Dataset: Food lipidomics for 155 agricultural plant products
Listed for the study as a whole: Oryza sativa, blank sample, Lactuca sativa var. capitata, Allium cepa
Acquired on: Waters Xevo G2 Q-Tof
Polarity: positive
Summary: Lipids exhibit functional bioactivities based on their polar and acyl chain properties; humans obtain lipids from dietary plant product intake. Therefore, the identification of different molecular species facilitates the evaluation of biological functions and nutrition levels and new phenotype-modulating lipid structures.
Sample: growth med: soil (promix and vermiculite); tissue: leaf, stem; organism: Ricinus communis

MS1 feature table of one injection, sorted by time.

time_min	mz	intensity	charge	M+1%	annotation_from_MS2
2.62	585.4216	4.0e3	1	17
2.62	814.5080	3.1e3	1	23
2.62	824.5413	2.4e3	1	42
2.64	279.2680	4.3e3	-	-
2.64	1148.6620	4.3e3	3	223
2.64	824.5308	2.1e3	1	49
2.65	282.2218	6.8e3	-	-
2.70	601.4220	2.5e5	1	43	C40H57O4+
2.70	583.4135	2.4e4	-	-
2.70	986.6013	4.7e3	1	55
2.70	228.1970	4.3e3	-	-
2.70	491.3512	2.1e3	1	41
2.73	305.2832	5.3e3	-	-
2.79	834.5600	7.7e3	1	49
2.80	284.2945	8.6e3	1	18
2.81	792.5151	6.7e3	-	-
2.81	763.4856	2.1e3	1	47
2.83	826.5530	5.6e3	1	37
2.85	228.1948	3.4e3	-	-
2.88	852.5741	9.3e3	1	48
2.88	793.5242	2.8e3	-	-
2.88	405.7664	2.0e3	-	-
2.90	810.5297	1.5e4	1	44
2.93	1066.5705	3.6e3	3	102
2.93	812.5696	2.0e3	-	-
2.95	824.5516	3.2e4	1	48
2.95	829.5023	5.0e3	-	-
2.96	808.5513	9.2e3	1	50
2.96	773.5164	8.3e3	1	54
2.96	611.4650	8.0e3	1	43
2.96	806.5403	4.3e3	-	-
2.98	836.5783	1.5e4	1	55
2.98	765.5042	4.1e3	1	50
2.98	812.5332	3.8e3	-	-
2.98	446.3725	2.8e3	-	-
2.98	426.7888	2.6e3	2	57
2.98	789.5148	2.3e3	1	68
2.98	766.4987	2.3e3	-	-
2.98	828.5490	2.2e3	-	-
3.01	794.5314	1.7e4	-	-
3.01	796.5395	3.2e3	1	22
3.03	834.5628	6.6e3	-	-
3.03	417.7820	2.2e3	2	60
3.05	427.7940	2.8e3	-	-
3.05	793.5291	2.3e3	-	-
3.07	391.2818	2.1e4	-	-
3.07	854.5874	1.8e4	1	39
3.07	585.4256	1.7e4	1	41
3.07	584.4193	1.1e4	-	-
3.07	814.5538	4.7e3	-	-
3.07	428.2972	2.6e3	-	-
3.11	149.0229	2.2e4	1	9
3.11	392.2859	2.0e4	1	15
3.11	209.0809	4.1e3	-	-
3.11	599.3982	2.3e3	-	-
3.14	167.0337	1.3e4	-	-
3.14	279.1579	1.1e4	-	-	C16H23O4+
3.14	741.5050	7.5e3	1	49
3.14	423.7932	7.2e3	2	48
3.14	402.7697	3.6e3	2	27
3.14	804.5364	3.5e3	-	-
3.14	568.4158	2.3e3	-	-
3.14	815.5670	2.2e3	-	-
3.17	770.5303	3.7e4	1	45
3.17	808.5533	7.3e3	-	-
3.17	371.3153	3.8e3	-	-
3.20	856.5222	6.1e4	1	50
3.20	830.5867	2.4e4	1	52
3.20	836.5767	1.4e4	-	-
3.20	795.5359	4.3e3	1	61
3.20	418.7909	2.7e3	-	-
3.23	788.5397	6.5e4	1	46
3.23	394.7721	6.1e3	-	-
3.23	415.7938	5.8e3	-	-
3.27	580.4562	5.8e3	-	-
3.29	395.3653	1.9e4	1	25
3.31	592.4535	1.5e4	1	40
3.31	738.5038	1.2e4	1	39
3.31	597.4117	2.7e3	-	-
3.31	804.5406	2.7e3	-	-
3.31	856.6036	2.2e3	1	51
3.35	338.3399	4.5e4	-	-
3.35	406.7911	4.4e3	2	46
3.37	858.5371	4.0e4	1	49
3.37	940.5932	9.1e3	-	-
3.37	772.5422	5.3e3	-	-
3.37	315.2572	3.1e3	-	-
3.37	814.5874	2.6e3	-	-
3.37	810.5648	2.1e3	-	-
3.40	397.3812	5.5e4	1	28
3.40	595.4744	1.5e4	-	-
3.44	925.5301	4.3e3	1	56
3.46	551.4225	3.9e5	1	43
3.46	568.4250	8.2e4	-	-
3.46	569.4308	6.3e4	1	33
3.46	953.5639	2.5e4	-	-
3.46	533.4131	8.2e3	1	39
3.46	459.3591	7.0e3	-	-
3.46	345.2559	5.5e3	-	-
3.46	419.3146	4.9e3	-	-
3.46	193.1589	2.4e3	-	-
3.46	549.4040	2.1e3	-	-
3.46	332.2603	2.1e3	-	-
3.46	135.1154	2.0e3	-	-
3.49	740.5207	1.3e4	1	48
3.49	567.4178	1.2e4	-	-
3.49	586.4338	4.4e3	1	24
3.49	337.2686	2.7e3	-	-
3.49	627.4748	2.6e3	-	-
3.53	954.6134	1.6e6	1	54
3.53	834.5373	1.5e5	1	49
3.53	996.6502	8.3e3	-	-
3.53	784.5250	3.0e3	1	34
3.56	860.5529	2.4e4	-	-
3.56	743.4832	1.2e4	-	-
3.56	801.5404	2.7e3	-	-
3.60	810.5408	7.8e3	1	42
3.63	778.5361	5.0e5	1	48	PC 36:6, C44H76NO8P [M+H]+
3.63	758.4980	2.3e3	-	-
3.67	836.5486	1.0e5	-	-
3.67	726.5044	4.4e4	1	46
3.67	762.5248	2.8e4	1	49	PG 34:3, C40H73O10P [M+NH4]+
3.67	573.4861	2.1e4	1	45
3.67	766.5388	1.9e4	1	66
3.67	597.4865	1.2e4	1	40
3.67	1487.0140	5.8e3	-	-
3.67	839.5491	3.9e3	-	-
3.67	799.5554	2.0e3	-	-
3.70	956.6291	2.8e5	-	-
3.70	551.4227	8.2e4	1	47
3.70	568.4258	4.5e4	-	-
3.70	745.4998	1.4e4	1	49
3.70	616.5013	5.2e3	-	-
3.74	754.5364	1.5e4	1	50
3.78	792.5583	3.1e6	1	52
3.78	613.4801	4.1e5	1	41	C39H64O5 [M+H]+
3.78	775.5332	4.4e4	1	51
3.78	335.2573	3.7e4	-	-
3.78	595.4711	2.5e4	1	42
3.78	833.5875	1.7e4	1	58
3.78	337.2716	9.2e3	-	-
3.78	333.2414	7.3e3	-	-
3.82	780.5505	5.0e5	1	48	PC 36:5, C44H78NO8P [M+H]+
3.82	812.5516	7.0e4	-	-
3.82	862.5678	1.5e4	-	-
3.82	784.5603	4.5e3	-	-
3.82	700.4898	3.3e3	-	-
3.82	427.3787	2.5e3	-	-
3.85	932.6275	9.0e5	1	52
3.85	738.5199	8.2e4	-	-
3.85	591.4971	4.7e4	-	-
3.85	702.5049	2.7e4	1	27
3.85	1466.0279	1.4e4	-	-
3.85	730.5337	9.6e3	1	40
3.85	743.5389	7.9e3	-	-
3.85	1501.0425	7.2e3	1	98
3.85	685.4806	6.3e3	-	-
3.85	1460.0088	3.9e3	-	-
3.85	811.5333	3.1e3	-	-
3.89	768.5580	8.8e4	-	-
3.89	549.4856	7.5e4	1	37
3.89	429.3716	5.4e4	1	36
3.89	728.5193	1.9e4	1	45
3.89	770.5638	1.5e4	-	-
3.89	589.4816	1.3e4	-	-
3.89	599.5021	4.8e3	-	-
3.92	764.5404	9.8e4	1	46	PG 34:2, C40H75O10P [M+NH4]+
3.92	575.5011	9.4e4	1	40
3.92	747.5142	6.2e4	1	44
3.92	959.6469	5.9e4	-	-
3.92	1503.0633	2.2e4	1	94
3.92	1468.0300	5.7e3	-	-
3.92	806.5696	4.4e3	-	-
3.92	1441.0264	4.2e3	-	-
3.92	446.3718	2.6e3	-	-
3.96	756.5498	1.3e6	1	45	PC 34:3, C42H78NO8P [M+H]+
3.96	551.5009	9.8e4	1	41
3.96	723.5139	4.9e4	-	-
3.96	1481.0647	1.2e4	1	53
3.96	1514.1016	7.5e3	-	-
3.96	1461.0108	5.0e3	1	98
3.96	725.5193	4.9e3	-	-
3.96	1529.0726	3.6e3	-	-
3.96	1536.1002	3.2e3	-	-
4.00	794.5726	5.9e5	-	-
4.00	714.5030	2.5e5	1	45	PE 34:3, C39H72NO8P [M+H]+
4.00	796.5793	8.9e4	-	-
4.00	615.4953	8.4e4	-	-
4.00	1491.0438	2.1e4	1	70
4.00	744.5501	1.8e4	1	40
4.00	1497.0653	1.4e4	1	52
4.00	1429.0102	1.1e4	-	-
4.00	552.5022	9.9e3	-	-
4.00	1472.0579	8.0e3	-	-
4.00	777.5449	7.9e3	-	-
4.00	1463.0305	7.8e3	-	-
4.00	1539.1218	7.2e3	-	-
4.00	337.2712	5.2e3	1	24
4.00	864.5818	4.7e3	-	-
4.00	835.6009	4.5e3	-	-
